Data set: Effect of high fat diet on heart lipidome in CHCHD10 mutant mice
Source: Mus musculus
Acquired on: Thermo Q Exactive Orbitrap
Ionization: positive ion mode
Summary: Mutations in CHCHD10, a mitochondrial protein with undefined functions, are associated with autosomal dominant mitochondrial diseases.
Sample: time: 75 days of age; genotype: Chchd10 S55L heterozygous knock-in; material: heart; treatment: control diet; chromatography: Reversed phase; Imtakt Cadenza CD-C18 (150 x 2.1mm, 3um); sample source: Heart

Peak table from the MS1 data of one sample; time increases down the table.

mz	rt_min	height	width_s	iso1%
899.7870	23.41	3.3e5	10	-
751.5607	23.41	3.2e5	17	-
889.6685	23.41	3.0e5	8	67
597.4875	23.41	3.0e5	6	-
808.6584	23.41	2.7e5	5	-
606.5533	23.43	1.1e6	35	-
854.7253	23.43	8.8e5	7	-
737.0572	23.43	7.0e5	29	46
1022.8501	23.43	6.5e5	8	46
809.6630	23.43	5.5e5	6	-
665.6431	23.43	4.6e5	6	-
691.6590	23.43	4.3e5	7	-
1004.9198	23.43	4.3e5	6	-
896.7118	23.43	3.0e5	6	-
886.7473	23.43	2.8e5	10	-
473.3985	23.43	2.7e5	23	-
798.6722	23.45	5.5e6	12	61
781.6483	23.45	1.8e6	7	64
910.7858	23.45	8.1e5	11	70
924.8012	23.45	5.5e5	8	-
835.6768	23.45	5.1e5	5	-
647.6333	23.45	3.4e5	5	-
706.7063	23.45	3.1e5	6	-
501.4079	23.45	3.0e5	13	-
994.7842	23.47	1.8e6	7	66
938.8160	23.47	9.4e5	8	-
873.6923	23.47	9.4e5	11	70
953.8347	23.47	8.9e5	10	-
1060.8650	23.47	8.7e5	7	70
638.5710	23.47	7.7e5	7	-
793.5550	23.47	5.9e5	16	-
836.6139	23.47	5.8e5	8	-
873.7714	23.47	5.4e5	13	-
612.5560	23.47	4.2e5	13	-
785.5886	23.47	3.5e5	6	-
1077.9281	23.47	3.4e5	5	-
748.5259	23.47	3.2e5	6	-
537.5355	23.47	3.1e5	10	-
968.7690	23.49	2.7e6	16	60
1010.8481	23.49	2.2e6	13	61
